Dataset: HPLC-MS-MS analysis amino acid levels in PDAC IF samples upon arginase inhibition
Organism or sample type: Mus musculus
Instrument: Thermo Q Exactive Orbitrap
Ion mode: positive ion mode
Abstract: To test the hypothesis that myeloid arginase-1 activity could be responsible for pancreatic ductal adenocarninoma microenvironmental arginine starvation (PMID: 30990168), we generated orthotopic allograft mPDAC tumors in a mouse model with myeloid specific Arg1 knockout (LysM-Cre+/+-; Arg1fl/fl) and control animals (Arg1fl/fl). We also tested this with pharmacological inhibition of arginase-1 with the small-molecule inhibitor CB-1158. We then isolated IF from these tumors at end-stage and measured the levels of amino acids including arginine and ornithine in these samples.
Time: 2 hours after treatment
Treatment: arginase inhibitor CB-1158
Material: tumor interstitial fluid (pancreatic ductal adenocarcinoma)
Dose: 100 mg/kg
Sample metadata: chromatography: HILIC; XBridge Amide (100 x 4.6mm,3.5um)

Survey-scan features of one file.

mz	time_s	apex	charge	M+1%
286.3102	339	4.4e4	-	-
304.2224	339	4.3e4	-	-
291.6467	339	3.4e4	-	-
261.0733	339	3.3e4	-	-
130.1589	341	7.4e5	-	-
423.2137	341	1.1e5	1	22
84.0573	341	1.1e5	-	-
356.2789	341	9.4e4	-	-
124.0832	341	7.7e4	-	-
280.6545	341	3.5e4	-	-
462.2973	342	2.5e5	1	31
444.3677	342	1.3e5	1	31
104.1067	342	5.5e4	-	-
466.3514	342	5.4e4	-	-
230.1392	342	3.9e4	-	-
447.1983	342	3.6e4	-	-
81.0423	342	3.4e4	-	-
482.3068	344	2.6e5	2	58
460.2934	344	2.3e5	2	37
366.2632	344	1.3e5	-	-
144.1745	344	1.2e5	-	-
302.3047	344	1.1e5	-	-
279.6466	344	1.0e5	2	25
476.2541	344	9.1e4	-	-
491.2281	344	7.2e4	-	-
407.2400	344	6.1e4	-	-
297.1655	344	5.2e4	-	-
115.0631	344	4.2e4	-	-
174.1316	344	3.6e4	-	-
302.2144	345	8.2e5	1	20
442.3524	345	3.6e5	1	33
250.0933	345	2.8e5	-	-
124.0834	345	2.3e5	-	-
496.7201	345	1.5e5	-	-
288.1599	345	1.3e5	2	37
495.9660	345	1.2e5	-	-
492.7712	345	9.0e4	-	-
286.2120	345	7.5e4	-	-
124.3341	345	5.8e4	-	-
300.9459	345	5.8e4	-	-
